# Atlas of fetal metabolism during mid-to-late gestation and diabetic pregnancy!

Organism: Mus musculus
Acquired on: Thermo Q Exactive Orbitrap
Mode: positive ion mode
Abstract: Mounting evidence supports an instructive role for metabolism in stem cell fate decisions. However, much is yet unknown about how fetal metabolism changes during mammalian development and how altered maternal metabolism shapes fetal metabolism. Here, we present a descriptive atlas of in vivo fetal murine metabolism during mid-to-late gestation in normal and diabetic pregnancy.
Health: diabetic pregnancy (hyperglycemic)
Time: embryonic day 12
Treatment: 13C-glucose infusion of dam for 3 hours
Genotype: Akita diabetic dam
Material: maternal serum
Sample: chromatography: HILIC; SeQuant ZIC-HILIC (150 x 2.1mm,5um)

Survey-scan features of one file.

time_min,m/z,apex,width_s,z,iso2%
7.32,398.031,2.6e5,15,-,-
7.32,314.145,2.0e5,27,-,-
7.32,72.056,1.4e5,18,-,-
7.32,87.079,1.4e5,18,-,-
7.32,343.163,1.3e5,24,-,-
7.32,253.031,9.6e4,18,-,-
7.32,355.109,4.9e4,17,-,-
7.37,130.010,3.7e5,21,-,-
7.37,523.045,2.7e5,18,-,-
7.37,773.074,2.6e5,14,-,-
7.37,590.110,2.3e5,11,-,-
7.37,376.049,2.3e5,18,-,-
7.37,501.064,2.1e5,11,-,-
7.37,276.121,1.4e5,18,-,-
7.37,130.070,1.0e5,21,-,-
7.37,91.286,7.3e4,15,-,-
7.37,775.069,7.2e4,11,-,-
7.37,311.122,5.9e4,17,-,-
7.42,129.066,3.7e5,17,-,-
7.42,108.011,2.9e5,21,-,-
7.42,217.129,2.3e5,21,-,-
7.42,734.073,1.6e5,15,-,-
7.42,126.037,8.2e4,14,-,-
7.42,225.122,8.2e4,15,-,-
7.42,127.021,6.9e4,14,-,-
7.46,204.086,3.5e5,18,-,-
7.46,522.118,3.5e5,11,-,-
7.46,189.123,3.2e5,21,-,-
7.46,130.045,3.1e5,18,-,-
7.46,515.187,1.9e5,21,1,-
7.46,151.087,1.2e5,24,-,-
7.46,131.093,8.5e4,15,-,-
7.46,130.059,6.9e4,15,-,-
7.46,74.024,4.5e4,15,-,-
7.51,147.091,4.2e5,15,-,-
7.51,272.090,2.2e5,15,-,-
7.51,131.047,2.2e5,21,-,-
7.51,296.154,2.2e5,15,-,-
7.51,130.043,1.3e5,15,-,-
7.51,110.027,1.2e5,21,-,-
7.51,150.066,1.2e5,15,-,-
7.51,307.112,1.1e5,21,-,-
7.51,152.047,1.1e5,183,-,-
7.51,419.085,1.0e5,12,-,-
7.51,150.037,9.3e4,18,-,-
7.51,517.193,7.5e4,18,-,-
7.51,151.082,6.0e4,15,-,-
7.51,87.056,5.5e4,18,-,-
7.56,130.034,3.6e5,21,-,-
7.56,130.090,3.4e5,18,-,-
7.56,171.076,3.0e5,24,-,-
7.56,185.032,2.4e5,15,-,-
7.56,278.123,1.6e5,15,-,-
7.56,521.207,1.2e5,15,1,-
7.62,358.163,3.7e5,24,1,-
7.62,146.092,2.8e5,15,-,-
7.62,268.101,2.3e5,18,-,-
7.62,204.133,2.2e5,12,-,-
7.62,173.091,1.6e5,15,-,-
7.62,620.477,8.7e4,32,-,-
7.62,251.069,8.3e4,15,-,-
7.62,116.034,7.5e4,18,-,-
7.62,274.121,6.1e4,12,-,-
7.67,456.058,3.6e5,12,-,-
7.67,363.149,3.3e5,12,-,-
7.67,161.128,2.4e5,15,-,-
7.67,463.097,2.2e5,12,-,-
7.67,239.063,1.4e5,12,-,-
7.67,269.114,1.2e5,12,-,-
7.67,295.112,1.1e5,18,-,-
7.67,163.071,9.2e4,12,-,-
7.67,119.090,5.0e4,149,-,-
7.72,477.112,2.2e5,17,-,-
7.72,143.118,2.1e5,18,-,-
7.72,222.107,1.7e5,18,-,-
7.72,547.117,1.5e5,11,-,-
7.72,326.107,7.8e4,14,-,-
7.72,302.070,7.0e4,15,-,-
7.72,136.060,6.0e4,14,-,-
7.76,227.113,3.9e5,17,-,-
7.76,120.065,3.8e5,27,-,-
7.76,189.086,2.5e5,14,-,-
7.76,514.116,2.4e5,17,1,-
7.76,360.149,1.3e5,21,-,-
7.76,420.090,1.1e5,18,-,-
7.81,193.081,2.5e5,17,-,-
7.81,464.081,1.8e5,11,-,-
7.81,421.075,1.4e5,14,-,-
7.81,271.569,1.4e5,27,-,-
7.81,400.243,1.0e5,278,-,-
7.81,520.107,9.9e4,11,-,-
7.81,507.053,8.7e4,11,-,-
7.81,346.019,6.9e4,11,-,-
7.81,195.087,3.8e4,49,-,-
7.86,331.545,3.8e5,12,-,-
7.86,331.070,3.6e5,17,-,-
7.86,175.031,3.2e5,17,-,-
7.86,287.054,2.9e5,17,-,-
7.86,256.057,2.6e5,14,-,-
7.86,328.081,2.2e5,14,-,-
7.86,166.025,1.4e5,14,-,-
7.86,139.017,1.2e5,20,-,-
7.86,348.070,1.2e5,12,-,-
7.86,391.101,1.2e5,23,-,-
7.86,515.034,1.1e5,11,-,-
7.86,683.061,9.9e4,17,-,-
7.86,291.084,9.6e4,20,-,-
7.86,372.148,9.0e4,11,-,-
7.86,140.000,8.9e4,12,-,-
7.86,516.124,7.3e4,14,-,-
7.86,81.996,6.7e4,14,-,-
7.91,818.109,4.0e5,12,2,-
7.91,82.760,3.3e5,17,-,-
7.91,339.034,2.9e5,17,-,-
7.91,376.063,2.7e5,20,-,-
7.91,393.044,2.3e5,14,-,-
7.91,247.092,2.2e5,24,-,-
7.91,73.564,2.0e5,14,-,-
7.91,187.041,1.8e5,14,-,-
7.91,618.110,1.3e5,14,-,-
7.91,88.039,1.3e5,24,-,-
7.91,828.095,9.9e4,14,-,-
7.91,97.991,8.9e4,14,-,-
7.91,310.070,8.7e4,14,-,-
7.91,276.195,7.8e4,126,-,-
7.91,88.040,6.9e4,24,-,-
7.96,645.603,3.9e5,12,-,-
7.96,406.075,3.6e5,18,-,-
7.96,323.055,3.4e5,18,-,-
7.96,330.890,3.1e5,17,-,-
7.96,810.121,2.4e5,12,-,-
7.96,331.005,2.1e5,15,-,-
7.96,330.963,2.1e5,14,-,-
7.96,649.096,2.0e5,15,-,-
7.96,175.071,1.7e5,23,-,-
7.96,71.789,1.4e5,12,-,-
7.96,73.524,9.2e4,18,-,-
7.96,146.043,8.3e4,15,-,-
7.96,114.055,7.9e4,27,-,-
7.96,781.920,7.1e4,30,-,-
7.96,383.216,5.7e4,42,-,-
8.00,293.170,4.2e5,12,-,-
8.00,293.070,3.7e5,24,-,-
8.00,314.923,3.4e5,12,-,-
8.00,637.114,3.4e5,9,2,-
8.00,239.138,3.3e5,132,-,-
8.00,203.113,3.3e5,21,-,-
8.00,315.132,3.1e5,12,-,-
8.00,293.163,2.7e5,21,-,-
8.00,76.040,2.6e5,21,-,-
8.00,293.060,2.1e5,24,-,-
8.00,607.156,2.1e5,15,1,-
8.00,314.989,2.0e5,9,-,-
8.00,315.106,2.0e5,12,-,-
8.00,78.766,1.9e5,15,-,-
8.00,480.084,1.7e5,12,-,-
8.00,332.092,1.4e5,12,-,-
8.00,506.139,1.3e5,12,-,-
8.00,246.155,7.8e4,21,-,-
8.00,726.283,7.1e4,15,-,-
8.00,150.067,5.9e4,21,-,-
8.00,86.060,4.5e4,71,-,-
8.00,339.045,4.4e4,25,-,-
8.05,175.107,4.1e5,15,1,-
8.05,337.048,3.6e5,28,-,-
8.05,943.184,3.1e5,15,1,75
8.05,222.079,2.7e5,15,-,-
8.05,781.764,1.2e5,19,-,-
8.05,630.625,1.2e5,12,-,-
8.05,293.237,1.1e5,16,-,-
8.05,846.745,1.0e5,22,-,-
8.05,313.175,7.4e4,30,-,-
8.05,123.040,7.1e4,19,-,-
8.05,164.066,6.7e4,19,-,-
8.05,228.122,4.5e4,69,-,-
8.11,315.086,3.8e5,24,-,-
8.11,490.161,2.9e5,16,1,-
8.11,384.113,1.8e5,19,-,-
8.11,176.039,1.7e5,22,-,-
8.11,371.074,1.6e5,27,-,-
8.11,176.126,1.4e5,16,-,-
8.11,168.043,1.1e5,16,-,-
8.11,176.109,1.1e5,21,-,-
8.11,164.091,1.0e5,30,-,-
8.11,629.626,9.6e4,12,-,-
8.11,315.102,8.6e4,21,-,-
8.11,429.978,7.5e4,69,-,-
8.11,70.065,6.2e4,15,-,-
8.11,176.118,5.5e4,16,-,-
8.11,176.092,5.3e4,25,-,-
8.11,219.174,4.7e4,99,-,-
8.11,158.117,3.6e4,99,-,-
8.16,177.100,3.5e5,19,-,-
8.16,113.071,2.4e5,16,-,-
8.16,179.113,2.3e5,16,-,-
8.16,144.065,1.5e5,24,-,-
8.16,468.192,1.2e5,10,-,-
8.16,256.164,1.2e5,162,-,-
8.16,504.184,7.0e4,25,-,-
8.16,212.104,6.6e4,25,-,-
